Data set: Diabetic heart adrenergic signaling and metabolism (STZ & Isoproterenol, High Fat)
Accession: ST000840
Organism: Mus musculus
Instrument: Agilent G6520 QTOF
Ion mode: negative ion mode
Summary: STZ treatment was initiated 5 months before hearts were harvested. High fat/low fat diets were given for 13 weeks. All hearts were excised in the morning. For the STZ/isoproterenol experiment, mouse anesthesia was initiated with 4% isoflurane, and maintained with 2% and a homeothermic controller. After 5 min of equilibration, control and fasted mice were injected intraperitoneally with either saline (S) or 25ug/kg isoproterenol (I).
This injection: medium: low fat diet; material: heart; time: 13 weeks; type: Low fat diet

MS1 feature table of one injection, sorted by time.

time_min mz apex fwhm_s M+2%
6.22 469.345 1.0e3 27 -
6.23 642.528 9.8e2 36 -
6.23 696.438 9.1e2 23 -
6.25 285.086 2.5e3 200 -
6.25 825.512 2.3e3 56 -
6.25 160.088 1.8e3 46 -
6.25 159.093 1.4e3 19 -
6.25 256.074 8.1e2 28 -
6.27 780.521 2.6e3 61 -
6.27 810.498 1.2e3 41 -
6.28 407.137 1.3e3 97 -
6.28 883.539 9.1e2 12 -
6.30 722.459 1.8e3 55 -
6.30 806.525 1.5e3 41 -
6.30 744.513 1.2e3 38 -
6.30 316.100 8.9e2 19 -
6.32 695.439 1.7e3 56 -
6.32 763.526 1.2e3 22 -
6.33 391.274 8.7e2 6 -
6.35 343.108 3.8e3 73 -
6.35 826.522 3.3e3 106 -
6.35 540.171 9.4e2 33 -
6.35 876.527 8.7e2 7 -
6.35 733.470 8.5e2 38 -
6.37 173.072 1.2e3 8 -
6.37 680.592 1.1e3 147 -
6.37 171.124 1.0e3 39 -
6.38 849.552 3.8e3 64 -
6.38 781.524 1.4e3 39 -
6.38 752.513 9.6e2 15 -
6.38 1159.948 8.5e2 12 -
6.38 883.526 8.0e2 9 -
6.40 421.207 1.2e3 47 -
6.40 893.564 1.0e3 33 -
6.40 871.561 8.7e2 20 -
6.42 243.035 1.8e3 21 -
6.42 737.499 1.4e3 28 -
6.42 736.463 1.3e3 46 -
6.42 842.934 8.5e2 23 -
6.45 846.559 1.4e3 32 -
6.45 727.440 1.1e3 16 -
6.47 877.555 9.1e2 23 -
6.48 721.455 2.6e3 70 -
6.48 92.921 1.3e3 70 -
6.48 292.061 1.1e3 9 -
6.50 329.229 1.6e3 13 -
6.50 838.523 1.3e3 139 -
6.50 657.549 1.1e3 66 -
6.50 847.568 8.3e2 15 -
6.50 726.475 8.1e2 15 -
6.52 380.075 1.4e3 70 -
6.52 682.570 9.3e2 41 -
6.53 381.079 1.3e3 96 -
6.53 289.046 9.5e2 9 -
6.55 540.167 8.7e2 21 -
6.55 703.476 8.2e2 46 -
6.57 243.036 1.3e3 8 -
6.57 895.579 1.1e3 57 -
6.58 777.529 1.9e3 123 -
6.58 883.511 1.1e3 7 -
6.58 764.520 1.1e3 85 -
6.58 247.031 1.0e3 35 -
6.60 146.007 9.8e2 12 -
6.60 170.994 8.6e2 7 -
6.62 221.057 1.8e3 48 -
6.62 753.450 1.0e3 47 -
6.63 171.093 1.7e3 25 -
6.63 877.541 9.4e2 30 -
6.65 642.533 9.2e2 13 -
6.65 807.530 8.2e2 16 -
6.67 813.513 1.4e3 42 -
6.68 378.073 2.8e3 124 -
6.68 759.490 1.4e3 49 -
6.70 737.492 1.3e3 30 -
6.70 391.270 9.8e2 30 -
6.70 208.057 9.1e2 9 -
6.70 1121.981 8.9e2 278 -
6.72 827.524 1.7e3 103 -
6.72 823.527 8.7e2 12 -
6.72 116.955 8.1e2 19 -
6.73 812.505 2.4e3 69 -
6.73 465.145 1.1e3 24 -
6.75 744.507 1.4e3 33 -
6.75 907.505 1.2e3 56 -
6.75 642.526 8.4e2 7 -
6.77 271.087 1.4e3 96 -
6.77 292.059 1.1e3 50 -
6.77 141.083 1.0e3 37 -
6.78 887.591 1.8e3 66 -
6.78 853.537 1.6e3 80 -
6.78 813.502 1.2e3 24 -
6.78 761.529 1.2e3 20 -
6.80 743.513 3.3e3 132 -
6.80 847.562 9.3e2 31 -
6.82 242.067 2.0e3 82 -
6.83 806.520 1.5e3 22 -
6.85 822.518 2.3e3 62 -
6.85 871.575 1.3e3 44 -
6.85 465.138 9.5e2 12 -
6.85 727.488 9.2e2 7 -
6.85 879.563 9.1e2 39 -
6.86 854.526 1.1e3 28 -
6.86 876.524 1.0e3 17 -
6.86 208.054 9.6e2 7 -
6.86 908.514 9.3e2 47 -
6.88 744.501 1.4e3 24 -
6.90 888.592 1.3e3 47 -
6.90 177.031 8.0e2 55 -
6.91 852.536 2.5e3 83 -
6.91 671.441 2.2e3 70 -
6.91 796.508 1.6e3 70 -
6.91 238.013 1.2e3 25 -
6.91 316.102 9.0e2 38 -
6.91 823.519 8.3e2 36 -
6.93 789.510 2.2e3 117 -
6.93 645.279 1.8e3 34 -
6.93 802.527 1.6e3 123 -
6.93 736.461 9.4e2 15 -
6.95 756.522 3.8e3 65 -
6.95 846.559 2.8e3 36 -
6.95 128.027 2.7e3 242 -
6.95 814.517 1.5e3 84 -
6.95 876.514 9.0e2 8 -
6.96 129.083 1.6e3 20 -
6.96 672.444 8.9e2 66 -
6.96 268.065 8.4e2 11 -
7.00 171.126 9.4e2 13 -
7.00 764.499 8.0e2 9 -
7.01 878.551 1.5e3 42 -
7.01 769.520 9.2e2 18 -
7.03 770.485 3.3e3 66 -
7.03 643.263 3.1e3 32 -
7.05 757.524 1.8e3 76 -
7.05 421.206 1.2e3 27 -
7.05 764.511 8.6e2 11 -
7.06 329.228 1.8e3 32 -
7.06 170.997 1.2e3 49 -
7.06 146.016 1.1e3 101 -
7.06 693.421 1.1e3 45 -
7.06 247.033 8.4e2 25 -
7.08 145.078 3.6e3 18 -
7.08 782.535 1.5e3 79 -
7.08 644.269 1.3e3 31 -
7.08 753.466 8.3e2 30 -
7.08 623.287 8.0e2 33 -
7.10 698.459 3.6e3 68 -
7.10 209.995 3.2e3 20 -
7.10 880.544 9.3e2 37 -
7.10 391.271 8.5e2 12 -
7.11 854.533 1.1e3 12 -
7.13 329.224 2.0e3 29 -
7.13 723.469 2.0e3 86 -
7.13 270.195 1.3e3 22 -
7.13 730.455 1.1e3 41 -
7.15 238.011 1.5e3 25 -
7.15 825.545 1.4e3 45 -
7.15 806.524 1.2e3 14 -
7.15 227.189 1.2e3 13 -
7.16 724.473 1.5e3 68 -
7.16 202.038 1.4e3 35 -
7.16 745.475 1.2e3 45 -
7.16 726.483 1.1e3 50 -
7.16 783.537 9.1e2 37 -
7.18 846.542 2.0e3 50 -
7.18 800.512 1.8e3 64 -
7.20 622.281 2.5e3 30 -
7.20 465.148 9.9e2 11 -
7.21 752.513 1.4e3 88 -
7.21 271.090 1.0e3 8 -
7.25 309.262 1.1e3 38 -
7.25 769.507 9.8e2 20 -
7.25 801.514 9.3e2 58 -
7.26 815.521 8.1e2 53 -
7.28 181.059 2.4e3 43 -
7.28 407.139 1.3e3 57 -
7.28 284.253 1.1e3 93 -
7.28 392.177 8.0e2 18 -
7.30 677.221 2.7e3 28 -
7.31 479.155 1.0e3 178 -
7.33 356.202 2.4e3 19 -
7.33 139.975 1.7e3 36 -
7.33 208.059 9.2e2 71 -
7.35 641.246 1.5e3 24 -
7.35 657.552 8.7e2 48 -
7.36 851.546 1.2e3 24 -
7.38 159.092 2.2e3 19 -
7.38 184.000 1.2e3 13 -
7.38 309.206 9.6e2 51 -
7.41 657.249 1.4e3 23 -
7.43 238.014 1.2e3 17 -
7.43 804.528 1.0e3 70 -
7.43 391.268 8.5e2 16 -
7.45 854.525 1.1e3 19 -
7.45 803.526 9.8e2 87 -
7.46 149.977 2.9e3 19 -
7.46 854.541 1.1e3 28 -
7.46 465.142 1.0e3 12 -
7.48 805.459 1.5e3 14 -
7.49 751.515 3.0e3 125 -
7.49 331.251 9.5e2 13 -
